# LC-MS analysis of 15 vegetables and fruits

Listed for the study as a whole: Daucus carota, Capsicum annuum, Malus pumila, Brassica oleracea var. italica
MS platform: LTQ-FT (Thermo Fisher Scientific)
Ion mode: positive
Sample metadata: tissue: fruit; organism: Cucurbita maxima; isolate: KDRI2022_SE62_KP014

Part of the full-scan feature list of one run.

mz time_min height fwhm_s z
644.494 97.36 6.3e3 40 -
685.204 97.43 3.0e4 393 -
702.214 97.43 2.7e4 63 1
1086.326 97.43 5.7e3 52 -
494.301 97.43 4.0e3 27 -
718.540 97.43 3.1e3 36 -
717.230 97.49 7.2e3 67 -
670.709 97.49 4.9e3 100 -
688.205 97.49 4.6e3 66 -
325.255 97.49 3.9e3 171 -
548.618 97.49 3.9e3 27 -
540.303 97.49 3.3e3 109 -
486.287 97.49 3.0e3 23 -
718.229 97.54 6.7e3 57 -
490.335 97.60 6.7e3 36 -
355.318 97.60 5.1e3 63 -
496.274 97.60 4.1e3 47 -
669.456 97.60 3.8e3 28 -
466.271 97.60 3.8e3 29 -
667.176 97.66 1.5e4 120 -
669.608 97.66 4.3e3 69 -
610.275 97.66 3.5e3 25 -
323.241 97.66 3.3e3 117 -
500.275 97.66 2.9e3 22 -
329.160 97.73 3.7e4 22 1
425.215 97.73 3.3e4 22 -
361.222 97.73 2.7e4 22 -
434.275 97.73 2.0e4 22 -
716.230 97.73 1.5e4 57 -
259.154 97.73 1.5e4 22 -
441.188 97.73 1.2e4 22 -
668.175 97.73 1.2e4 81 -
487.302 97.73 1.2e4 22 -
669.175 97.73 8.9e3 78 1
595.153 97.73 4.7e3 60 -
618.420 97.82 6.7e3 26 -
705.210 97.82 5.9e3 33 -
600.470 97.82 5.9e3 80 -
614.334 97.82 3.8e3 25 -
482.297 97.82 3.3e3 33 -
653.509 97.89 8.2e3 136 1
392.229 97.89 3.5e3 55 -
962.242 97.96 9.1e3 44 -
1075.299 97.96 5.0e3 44 -
738.511 97.96 4.3e3 28 -
680.484 97.96 4.3e3 55 -
329.264 97.96 4.0e3 84 -
580.329 97.96 4.0e3 35 -
611.467 98.03 1.1e4 15 -
826.574 98.03 8.2e3 22 -
847.502 98.03 5.9e3 14 -
570.461 98.03 4.5e3 59 -
773.518 98.09 1.9e4 18 -
732.547 98.09 1.0e4 21 -
532.383 98.09 6.4e3 18 -
562.951 98.09 5.3e3 44 -
486.293 98.09 3.8e3 55 -
269.259 98.15 4.2e3 17 -
1089.315 98.15 4.1e3 28 -
542.317 98.15 3.9e3 48 -
356.070 98.15 3.1e3 21 -
228.232 98.26 5.4e3 22 -
436.253 98.26 3.6e3 44 -
686.203 98.32 2.0e4 421 -
1072.309 98.32 9.2e3 288 -
1087.335 98.32 6.4e3 83 -
324.289 98.32 5.8e3 19 -
1124.109 98.32 5.5e3 25 -
688.201 98.32 4.5e3 38 -
715.512 98.32 4.2e3 44 -
464.279 98.32 4.2e3 44 -
409.274 98.38 4.1e4 23 1
717.537 98.38 4.3e3 62 -
526.438 98.38 3.2e3 26 -
392.226 98.38 3.0e3 30 -
688.519 98.46 1.8e4 23 1
698.218 98.46 1.6e4 264 -
671.962 98.46 1.1e4 203 -
820.522 98.46 9.5e3 23 -
489.227 98.52 3.5e4 23 1
520.270 98.52 2.9e4 23 1
699.220 98.52 1.2e4 254 1
610.565 98.52 8.6e3 170 -
468.281 98.52 5.0e3 129 -
664.443 98.52 4.9e3 37 -
688.189 98.58 6.3e3 22 -
378.250 98.58 3.4e3 30 -
638.209 98.58 3.3e3 33 -
687.203 98.64 1.0e4 348 -
1087.311 98.64 5.5e3 23 -
458.280 98.64 3.5e3 103 -
623.249 98.70 1.3e4 23 -
267.268 98.82 3.5e3 33 -
644.495 98.89 2.0e4 26 1
532.581 98.89 5.0e3 78 -
562.070 98.89 4.9e3 30 -
598.343 98.89 3.3e3 49 -
684.203 98.96 4.1e4 400 -
1088.313 98.96 5.9e3 64 -
717.530 98.96 5.5e3 70 -
412.254 98.96 4.2e3 142 -
392.227 98.96 4.0e3 37 -
464.287 98.96 4.0e3 29 -
632.106 99.03 5.2e3 37 -
522.297 99.03 3.6e3 74 -
964.821 99.07 1.2e4 342 -
962.236 99.07 9.0e3 51 -
938.863 99.07 4.8e3 33 -
655.576 99.07 4.4e3 26 -
664.454 99.14 4.9e3 33 -
617.418 99.20 2.6e4 52 1
633.413 99.20 1.1e4 44 -
632.392 99.20 6.0e3 25 -
542.313 99.20 4.3e3 25 -
554.323 99.20 3.9e3 37 -
640.395 99.20 3.6e3 77 -
616.409 99.26 3.6e4 48 -
747.089 99.26 1.3e4 111 -
1120.597 99.26 7.0e3 59 -
381.244 99.26 5.6e3 48 -
279.232 99.26 5.3e3 44 -
494.296 99.26 4.7e3 29 -
313.311 99.26 4.7e3 47 -
1076.327 99.26 3.2e3 25 -
599.410 99.31 4.5e4 52 -
615.405 99.31 3.6e4 47 -
482.324 99.31 2.2e4 78 1
429.089 99.31 1.2e4 32 -
463.130 99.31 1.1e4 25 -
601.469 99.31 8.6e3 18 -
667.171 99.31 8.2e3 48 -
631.401 99.31 7.4e3 41 -
959.675 99.31 6.9e3 101 -
524.304 99.31 5.0e3 85 -
452.286 99.31 4.0e3 30 -
445.120 99.37 4.6e4 25 1
371.101 99.37 1.0e4 25 -
382.045 99.37 4.9e3 25 -
265.252 99.37 3.7e3 44 -
506.300 99.37 3.4e3 25 -
847.063 99.44 8.2e3 62 -
552.311 99.44 8.0e3 18 -
356.071 99.44 5.4e3 47 -
634.412 99.44 5.3e3 21 -
408.222 99.44 2.9e3 18 -
597.401 99.50 5.0e3 42 -
834.626 99.50 3.4e3 27 -
581.403 99.55 2.0e4 45 1
443.388 99.55 6.3e3 19 -
501.392 99.55 6.1e3 15 -
839.173 99.55 5.2e3 45 -
556.444 99.62 1.9e4 27 1
539.412 99.62 7.1e3 15 -
479.407 99.62 5.1e3 23 -
328.322 99.62 4.6e3 57 -
283.283 99.69 1.6e4 58 -
964.820 99.69 1.1e4 27 -
1087.342 99.69 6.2e3 70 -
846.063 99.69 5.7e3 26 -
577.127 99.75 1.3e4 94 -
824.557 99.75 1.1e4 38 1
789.513 99.75 6.8e3 18 -
739.233 99.75 5.4e3 116 -
542.321 99.75 4.3e3 52 -
664.450 99.75 4.1e3 30 -
391.287 99.75 3.2e3 27 -
824.547 99.83 1.5e4 30 1
655.589 99.83 7.3e3 27 -
520.583 99.83 7.0e3 52 -
496.276 99.83 4.0e3 27 -
627.461 99.88 6.5e3 23 -
486.288 99.88 3.7e3 30 -
430.316 99.94 4.7e3 111 -
337.274 100.00 2.1e4 22 -
355.070 100.00 1.3e4 156 -
495.390 100.00 9.3e3 17 -
355.285 100.05 4.5e4 22 1
961.846 100.05 3.7e4 19 1
512.416 100.05 1.8e4 22 -
263.237 100.05 1.5e4 14 -
727.537 100.05 1.3e4 19 -
578.129 100.05 8.6e3 121 -
709.522 100.05 7.2e3 14 -
401.291 100.05 4.7e3 24 -
593.158 100.12 2.6e4 160 1
310.310 100.12 1.6e4 88 -
579.126 100.12 5.9e3 75 -
653.487 100.12 5.8e3 62 -
714.505 100.12 5.7e3 39 -
600.412 100.19 2.8e4 28 -
631.114 100.19 1.9e4 90 1
613.668 100.19 1.7e4 25 -
970.609 100.19 1.3e4 21 -
359.328 100.19 1.2e4 36 -
737.231 100.19 1.0e4 154 -
658.515 100.19 9.7e3 20 -
328.322 100.19 8.9e3 27 -
669.459 100.19 8.0e3 30 -
738.230 100.19 7.8e3 87 -
542.317 100.19 7.5e3 93 -
